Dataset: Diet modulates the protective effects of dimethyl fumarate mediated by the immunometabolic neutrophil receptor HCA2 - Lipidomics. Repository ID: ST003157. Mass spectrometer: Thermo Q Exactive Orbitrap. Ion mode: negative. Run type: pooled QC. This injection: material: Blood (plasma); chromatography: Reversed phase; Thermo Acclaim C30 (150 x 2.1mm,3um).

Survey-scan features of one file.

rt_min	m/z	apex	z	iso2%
4.15	1343.608	7.5e4	-	-
4.15	349.242	7.5e4	-	-
4.15	409.312	7.2e4	-	-
4.15	788.299	6.6e4	-	-
4.15	481.332	5.8e4	-	-
4.15	628.320	4.2e4	-	-
4.15	721.327	4.0e4	-	-
4.15	294.180	3.8e4	-	-
4.19	840.314	3.7e5	1	9
4.19	908.301	2.5e5	1	-
4.19	379.158	1.3e5	-	-
4.19	684.273	1.2e5	-	-
4.19	1003.335	9.1e4	1	-
4.19	830.285	6.8e4	-	-
4.19	856.287	5.4e4	-	-
4.19	1020.316	5.4e4	-	-
4.19	1025.317	5.3e4	1	-
4.19	1161.293	5.0e4	-	-
4.19	966.260	4.9e4	-	-
4.19	789.315	4.2e4	-	-
4.21	825.110	5.3e5	1	26
4.21	976.289	1.7e5	1	-
4.21	1044.277	9.5e4	1	-
4.21	620.395	9.0e4	-	-
4.21	797.115	7.4e4	-	-
4.21	560.374	7.4e4	1	-
4.21	898.274	6.0e4	-	-
4.21	1112.266	5.4e4	1	-
4.21	1205.668	5.0e4	1	-
4.21	1088.305	4.1e4	-	-
4.21	1034.248	3.9e4	-	-
4.21	992.264	3.7e4	-	-
4.23	398.235	6.5e5	1	-
4.23	441.204	4.5e5	1	-
4.23	815.081	4.2e4	-	-
4.23	443.316	4.2e4	-	-
4.26	655.162	1.2e5	1	43
4.26	754.077	6.9e4	-	-
4.26	842.101	4.9e4	-	-
4.26	645.133	4.5e4	-	-
4.26	1128.606	4.2e4	-	-
4.26	647.130	3.7e4	-	-
4.29	396.219	5.7e5	1	-
4.29	605.241	3.2e5	1	7
4.29	627.223	1.6e5	1	-
4.29	649.205	1.3e5	1	-
4.29	445.333	1.0e5	1	-
4.29	492.348	7.7e4	1	-
4.29	552.370	6.8e4	-	-
4.29	299.260	5.9e4	-	-
4.29	673.229	5.8e4	1	-
4.29	741.217	4.4e4	-	-
4.29	1106.625	4.2e4	1	-
4.29	697.480	3.6e4	-	-
4.29	671.187	3.6e4	-	-
4.31	589.450	1.8e5	1	-
4.31	859.541	1.6e5	1	17
4.31	329.250	1.2e5	-	-
4.31	467.316	5.0e4	1	-
4.31	611.433	4.9e4	1	-
4.37	494.364	5.9e5	1	6
4.37	481.301	3.8e5	1	6
4.37	650.369	2.6e5	1	7
4.37	724.487	2.2e5	1	14
4.37	718.357	1.8e5	1	7
4.37	491.325	1.8e5	1	6
4.37	786.344	1.3e5	1	-
4.37	535.351	1.0e5	1	-
4.37	922.320	8.2e4	1	-
4.37	622.374	6.3e4	1	-
4.37	507.349	5.7e4	-	-
4.37	1058.294	4.6e4	1	-
4.37	325.276	4.1e4	-	-
4.40	464.316	9.2e5	1	-
4.40	554.385	5.1e5	1	5
4.40	463.291	3.9e5	1	-
4.40	467.376	2.1e5	1	-
4.40	981.135	2.0e5	1	35
4.40	297.281	1.6e5	1	-
4.40	854.332	9.1e4	1	-
4.40	990.307	7.3e4	1	-
4.40	485.071	7.3e4	-	-
4.40	532.304	6.2e4	1	-
4.40	998.125	5.8e4	1	-
4.40	971.106	4.9e4	1	57
4.40	690.361	4.3e4	-	-
4.40	646.412	3.9e4	-	-
4.40	433.334	3.9e4	1	-
4.43	313.080	8.0e4	-	-
4.43	489.358	7.6e4	1	-
4.43	727.138	7.6e4	1	-
4.43	737.167	6.9e4	1	-
4.43	781.193	6.5e4	1	-
4.43	754.157	6.2e4	1	52
4.43	524.338	6.1e4	1	-
4.43	297.048	6.0e4	-	-
4.43	1045.677	4.6e4	1	-
4.43	395.083	4.1e4	-	-
4.43	447.310	3.7e4	-	-
4.47	466.333	3.8e5	1	4
4.47	494.328	7.3e4	1	-
4.50	722.466	8.9e4	1	-
4.52	776.519	1.2e5	1	14
4.52	447.350	1.2e5	1	-
4.52	1283.649	6.1e4	1	31
4.52	511.349	6.1e4	1	-
4.52	469.332	5.7e4	-	-
4.58	648.473	3.1e5	1	9
4.58	694.479	1.3e5	1	-
4.58	569.305	7.1e4	1	-
4.58	452.281	6.8e4	1	-
4.58	684.451	6.6e4	1	33
4.58	670.450	5.6e4	1	-
4.61	591.466	2.3e5	1	-
4.61	423.329	1.5e5	1	-
4.61	613.449	5.7e4	1	-
4.63	1332.734	1.1e5	1	30
4.66	477.306	9.0e5	1	5
4.66	485.340	5.3e4	-	-
4.66	435.350	4.6e4	-	-
4.66	703.509	4.0e4	1	-
4.69	655.425	4.4e5	1	11
4.69	463.291	3.1e5	1	-
4.69	323.221	1.4e5	-	-
4.69	1165.690	1.2e5	1	31
4.69	967.576	1.1e5	1	47
4.69	632.477	9.4e4	1	-
4.69	340.212	8.8e4	-	-
4.69	545.294	8.5e4	1	-
4.69	696.464	6.2e4	1	-
4.69	459.197	5.7e4	-	-
4.69	478.295	4.8e4	-	-
4.69	564.938	4.6e4	-	-
4.69	632.927	4.3e4	-	-
4.69	531.279	4.1e4	-	-
4.69	724.876	3.9e4	-	-
4.69	977.605	3.7e4	1	-
4.71	355.159	2.9e5	1	-
4.71	449.365	2.7e5	1	-
4.71	361.164	2.5e5	1	-
4.71	520.912	2.4e5	1	-
4.71	588.900	2.2e5	1	-
4.71	293.177	2.1e5	1	-
4.71	413.365	1.8e5	1	-
4.71	471.348	1.5e5	1	-
4.71	656.888	1.2e5	-	-
4.71	871.577	1.2e5	1	-
4.71	1027.665	1.1e5	1	-
4.71	547.959	1.0e5	1	-
4.71	378.155	9.9e4	-	-
4.71	602.916	9.2e4	-	-
4.71	255.234	9.0e4	-	-
4.71	534.928	8.9e4	-	-
4.71	678.483	8.6e4	-	-
4.71	452.924	8.5e4	-	-
4.71	475.329	8.1e4	1	-
4.71	994.596	7.7e4	1	-
4.71	615.947	6.8e4	1	-
4.71	457.085	6.7e4	1	-
4.71	665.358	6.1e4	-	-
4.71	931.596	6.0e4	1	-
4.71	683.935	6.0e4	-	-
4.71	670.904	5.8e4	-	-
4.71	751.923	5.7e4	-	-
4.71	578.871	5.6e4	-	-
4.71	510.883	5.2e4	-	-
4.71	423.350	5.1e4	1	-
4.71	604.874	4.1e4	-	-
4.71	431.354	3.9e4	-	-
4.71	646.859	3.7e4	-	-
4.76	315.042	2.5e5	1	-
4.76	569.387	2.3e5	1	-
4.76	1249.695	1.0e5	1	25
4.76	692.435	6.9e4	-	-
4.76	495.347	4.8e4	1	-
4.76	1203.695	4.4e4	1	-
4.78	281.249	2.2e5	1	-
4.78	441.089	2.1e5	1	-
4.78	349.237	1.6e5	-	-
4.78	473.365	1.4e5	1	-
4.78	515.331	1.3e5	1	-
4.78	366.227	1.0e5	-	-
4.78	947.593	9.6e4	1	-
4.78	585.488	7.5e4	-	-
4.78	528.350	7.0e4	1	-
4.78	411.208	6.9e4	-	-
4.78	718.449	6.1e4	-	-
4.78	721.464	5.5e4	-	-
4.78	689.175	5.3e4	-	-
4.78	789.452	5.2e4	-	-
4.78	485.212	5.1e4	-	-
4.78	933.574	4.3e4	1	29
4.78	857.441	4.1e4	-	-
4.78	663.431	4.1e4	-	-
4.78	983.570	3.7e4	1	-
4.81	708.490	6.3e5	1	10
4.81	622.411	2.7e5	1	8
4.81	562.389	2.4e5	1	-
4.81	664.383	2.0e5	1	-
4.81	732.371	1.6e5	1	-
4.81	800.359	1.2e5	1	-
4.81	929.582	1.1e5	1	-
4.81	936.335	1.0e5	1	-
4.81	868.347	9.9e4	1	-
4.81	1004.322	6.9e4	1	-
4.81	776.478	6.2e4	-	-
4.81	440.082	6.2e4	-	-
4.81	1265.634	4.7e4	1	-
4.81	690.399	3.9e4	-	-
4.81	867.438	3.9e4	-	-
4.81	553.200	3.8e4	-	-
4.84	666.438	8.8e5	1	8
4.84	606.416	4.2e5	1	7
4.84	603.453	3.5e5	1	-
4.84	663.474	3.4e5	1	12
4.84	701.529	1.5e5	1	-
4.84	729.181	1.1e5	1	45
4.84	734.425	9.9e4	1	-
4.84	802.413	8.0e4	1	-
4.84	311.296	7.7e4	1	-
4.84	734.505	6.7e4	1	-
4.84	1233.700	6.6e4	1	-
4.84	870.401	6.5e4	-	-
4.84	731.462	6.3e4	1	-
4.84	938.389	4.3e4	-	-
4.84	1006.377	4.0e4	-	-
4.84	1072.309	3.9e4	1	-
4.88	1041.636	3.7e4	1	-
4.92	689.489	2.3e5	1	-
4.92	958.572	1.9e5	1	-
4.92	497.363	4.4e4	-	-
4.94	629.468	1.5e5	1	-
4.98	1314.718	6.2e5	1	26
4.98	987.620	1.9e5	-	-
4.98	760.520	1.4e5	-	-
4.98	648.426	1.3e5	-	-
4.98	618.269	1.1e5	-	-
4.98	603.391	9.9e4	-	-
5.00	1157.560	8.7e5	1	36
5.00	1509.878	7.3e5	-	-
5.00	523.263	7.1e5	1	36
5.00	1225.546	5.9e5	1	-
5.00	1293.534	3.5e5	1	-
5.00	1011.557	2.5e5	-	-
5.00	713.294	2.4e5	-	-
5.00	425.364	2.2e5	1	-
5.00	1133.599	2.1e5	-	-
5.00	1038.574	2.1e5	-	-
5.00	645.306	2.0e5	-	-
5.00	1713.839	1.8e5	-	-
5.00	344.998	1.8e5	-	-
5.00	1079.545	1.8e5	-	-
5.00	475.379	1.6e5	-	-
5.00	968.264	1.4e5	-	-
5.00	849.269	1.3e5	-	-
5.00	588.404	1.3e5	-	-
5.00	799.225	1.1e5	-	-
5.00	751.270	1.1e5	-	-
5.00	342.000	1.1e5	-	-
5.00	781.470	1.1e5	-	-
5.00	819.258	1.0e5	-	-
5.00	1036.252	9.8e4	-	-
5.00	326.188	5.0e4	-	-
5.05	737.255	8.3e5	1	16
5.05	577.318	8.1e5	1	-
5.05	805.243	5.4e5	1	-
5.05	491.320	4.9e5	1	-
5.05	832.290	3.8e5	1	-
5.05	595.263	3.3e5	1	-
5.05	593.479	3.3e5	1	-
5.05	781.281	2.3e5	-	-
5.05	465.260	2.1e5	-	-
5.05	727.226	1.8e5	-	-
5.05	1361.521	1.7e5	1	-
5.05	900.278	1.5e5	1	-
5.05	1429.507	1.4e5	-	-
5.05	1147.531	1.3e5	-	-
5.05	917.258	1.3e5	-	-
5.05	659.239	1.3e5	-	-
5.05	487.379	1.2e5	-	-
5.05	1077.192	1.2e5	-	-
5.05	465.037	1.1e5	-	-
5.05	863.202	8.6e4	-	-
5.05	460.331	6.7e4	-	-
5.05	329.030	4.8e4	-	-
5.09	873.230	3.0e5	1	-
5.09	941.218	2.1e5	1	-
5.09	1009.205	1.9e5	-	-
5.09	591.251	1.6e5	-	-
5.09	887.246	1.4e5	-	-
5.09	731.238	1.3e5	-	-
5.09	795.214	9.5e4	-	-
5.09	985.246	8.8e4	-	-
5.09	683.283	8.2e4	-	-
5.09	985.606	5.9e4	-	-
5.09	931.190	5.2e4	-	-
5.12	752.515	6.2e5	1	12
5.12	778.531	4.6e5	-	-
5.12	459.328	1.3e5	-	-
5.12	820.503	9.0e4	-	-
5.15	615.461	8.4e4	-	-
5.18	862.607	9.6e4	1	-
5.20	1005.633	1.3e5	1	-
5.20	677.489	1.1e5	1	-
5.20	617.467	1.0e5	1	-
5.20	656.887	7.8e4	-	-
5.20	709.516	7.3e4	-	-
5.20	605.467	7.2e4	1	-
5.20	665.489	6.6e4	1	-
5.20	911.570	6.3e4	-	-
5.20	1029.595	6.0e4	1	-
5.20	615.946	5.1e4	-	-
5.20	670.903	4.2e4	-	-
5.23	951.578	8.8e5	1	46
5.23	978.597	3.0e5	1	27
5.23	937.584	1.0e5	1	-
5.23	632.925	4.6e4	-	-
5.23	700.914	3.7e4	-	-
5.26	508.357	5.3e5	1	5
5.26	1311.673	6.7e4	1	-
5.26	724.875	5.6e4	-	-
5.26	455.390	4.5e4	-	-
5.26	1215.686	4.2e4	-	-
5.26	452.924	4.2e4	-	-
5.26	440.081	4.1e4	-	-
5.26	471.346	3.8e4	-	-
5.26	576.431	3.7e4	-	-
5.26	712.320	3.6e4	-	-
5.30	722.506	2.6e5	1	-
5.30	573.454	1.8e5	1	-
5.30	534.373	1.1e5	1	-
5.30	576.345	1.0e5	1	-
5.30	566.364	9.1e4	1	-
5.30	535.309	7.6e4	-	-
5.30	591.335	7.0e4	-	-
5.30	609.475	4.8e4	1	-
5.30	636.426	4.5e4	-	-
5.30	790.494	4.4e4	1	-
5.30	552.299	3.8e4	-	-
5.30	591.391	3.8e4	-	-
5.33	676.502	2.6e5	-	-
5.33	547.309	1.6e5	1	-
5.33	564.299	7.8e4	-	-
5.33	472.348	7.7e4	-	-
5.33	548.410	7.7e4	1	-
5.33	610.411	7.3e4	1	-
5.33	608.432	7.2e4	-	-
5.33	615.297	7.0e4	1	-
5.33	550.389	6.2e4	1	-
5.33	518.362	5.0e4	1	-
5.33	595.436	4.9e4	-	-
5.33	712.480	4.4e4	-	-
5.33	537.280	4.0e4	-	-
5.37	492.347	3.0e5	1	-
5.37	522.394	2.0e5	1	-
5.37	582.416	1.9e5	1	-
5.37	552.368	6.0e4	1	-
5.37	707.500	4.9e4	-	-
5.40	422.308	1.4e5	1	-
5.40	446.332	5.8e4	1	-
5.43	509.332	1.7e5	1	-
5.43	1360.764	5.2e4	1	-
5.46	520.379	3.6e4	1	-
5.48	501.396	1.4e5	1	-
5.48	480.311	7.7e4	-	-
5.48	483.799	7.0e4	-	-
5.48	698.480	6.5e4	1	-
5.48	463.323	4.6e4	1	-
5.51	494.363	2.8e5	1	5
5.51	660.508	1.1e5	1	-
5.51	706.514	8.0e4	1	-
5.54	947.509	5.0e4	-	-
5.56	427.323	7.6e4	-	-
5.59	1277.725	1.5e5	1	34
5.59	734.506	1.3e5	1	-
5.59	1231.717	5.6e4	-	-
5.59	1345.713	3.9e4	-	-
5.67	673.394	8.0e5	-	-
5.71	923.508	3.4e5	1	-
5.71	827.478	2.8e5	-	-
5.71	591.449	1.9e5	-	-
5.71	1031.442	1.4e5	-	-
5.71	588.432	1.3e5	-	-
5.76	1008.470	9.2e5	1	-
5.76	1076.457	5.9e5	-	-
5.76	821.497	5.6e5	-	-
5.76	759.492	3.9e5	1	-
5.76	1144.445	2.8e5	-	-
5.76	459.328	1.0e5	-	-
5.76	460.331	8.4e4	-	-
5.81	634.446	6.6e5	1	-
5.81	293.176	3.7e5	-	-
5.81	315.042	3.0e5	-	-
5.81	520.911	2.8e5	-	-
5.81	361.163	2.7e5	-	-
5.81	895.467	2.5e5	-	-
5.81	998.444	2.3e5	-	-
5.81	588.899	2.2e5	-	-
5.81	311.169	1.8e5	-	-
5.81	572.436	1.7e5	-	-
